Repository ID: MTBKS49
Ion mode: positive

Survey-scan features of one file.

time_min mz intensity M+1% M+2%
16.93 146.982 3.1e1 - -
16.94 720.414 8.6e1 - -
16.94 144.982 7.0e1 - -
16.94 772.483 6.1e1 - -
16.94 502.359 5.5e1 - -
16.95 429.367 3.6e1 - -
16.95 543.400 3.5e1 - -
16.95 188.963 3.1e1 - -
16.96 747.499 9.3e1 - -
16.96 808.541 4.9e1 - -
16.96 768.523 2.8e1 - -
16.96 826.538 9.0e1 49 -
16.96 333.236 3.5e1 - -
16.96 305.205 3.3e1 - -
16.96 588.650 3.0e1 - -
16.97 847.562 9.4e1 - -
16.97 848.577 9.0e1 - -
16.97 834.571 8.6e1 - -
16.97 309.236 6.6e1 - -
16.97 583.428 6.0e1 49 -
16.97 926.584 3.9e1 69 -
16.97 555.412 3.7e1 - -
16.97 626.474 3.3e1 - -
16.97 757.481 3.0e1 - -
16.97 353.259 2.7e1 - -
16.97 893.561 2.3e1 57 -
16.98 748.501 5.5e1 33 -
16.98 503.360 3.8e1 - -
16.98 775.485 3.3e1 - -
16.98 555.400 3.3e1 - -
16.99 1084.837 7.8e1 79 -
16.99 233.187 6.4e1 - -
16.99 337.269 6.1e1 - -
17.00 821.533 3.6e1 - -
17.01 810.535 8.1e1 59 -
17.01 771.489 7.4e1 - -
17.01 772.483 5.4e1 56 -
17.01 645.394 4.2e1 - -
17.01 392.294 2.4e1 - -
17.01 787.464 8.3e1 - -
17.01 685.428 5.0e1 - -
17.01 836.545 2.7e1 - -
17.02 743.431 8.1e1 47 -
17.02 703.415 6.3e1 - -
17.02 663.385 4.8e1 - -
17.03 720.410 9.0e1 - -
17.03 610.180 7.5e1 - -
17.03 760.447 7.4e1 - -
17.03 312.326 5.6e1 - -
17.03 759.406 5.2e1 - -
17.03 800.470 5.0e1 63 -
17.03 632.481 4.8e1 - -
17.03 732.451 4.3e1 - -
17.03 462.329 3.6e1 - -
17.04 536.160 6.2e1 - -
17.04 679.346 3.4e1 - -
17.04 722.409 2.3e1 - -
17.05 611.178 5.2e1 - -
17.05 454.420 3.7e1 - -
17.06 538.166 2.8e1 - -
17.06 170.095 2.7e1 - -
17.07 392.287 2.6e1 - -
17.08 484.388 2.9e1 - -
17.10 1046.487 2.3e1 - -
17.11 608.289 8.1e1 - -
17.11 491.244 2.9e1 - -
17.11 633.396 2.3e1 - -
17.12 595.465 7.8e1 - -
17.12 976.549 7.4e1 - -
17.12 957.616 5.9e1 - -
17.12 188.959 4.7e1 - -
17.12 170.092 2.5e1 - -
17.13 910.487 3.3e1 - -
17.14 440.357 3.2e1 - -
17.14 124.087 2.5e1 - -
17.14 633.396 2.3e1 - -
17.15 569.419 8.2e1 - -
17.15 595.472 7.6e1 - -
17.15 1045.486 6.6e1 - -
17.15 957.600 5.3e1 - -
17.15 371.314 5.2e1 - -
17.15 142.097 5.1e1 - -
17.15 392.285 3.7e1 - -
17.15 1046.470 2.8e1 - -
17.15 775.530 2.7e1 - -
17.16 267.265 5.6e1 - -
17.16 445.364 5.2e1 - -
17.16 981.639 3.3e1 - -
17.16 392.280 2.7e1 - -
17.16 949.502 2.6e1 - -
17.17 102.074 7.1e1 - -
17.17 1043.470 5.0e1 63 -
17.17 554.509 4.4e1 - -
17.17 236.962 4.1e1 - -
17.17 934.522 3.2e1 - -
17.17 853.435 3.9e1 - -
17.17 182.190 3.7e1 - -
17.17 571.432 2.5e1 - -
17.17 757.517 2.5e1 - -
17.18 419.311 7.5e1 - -
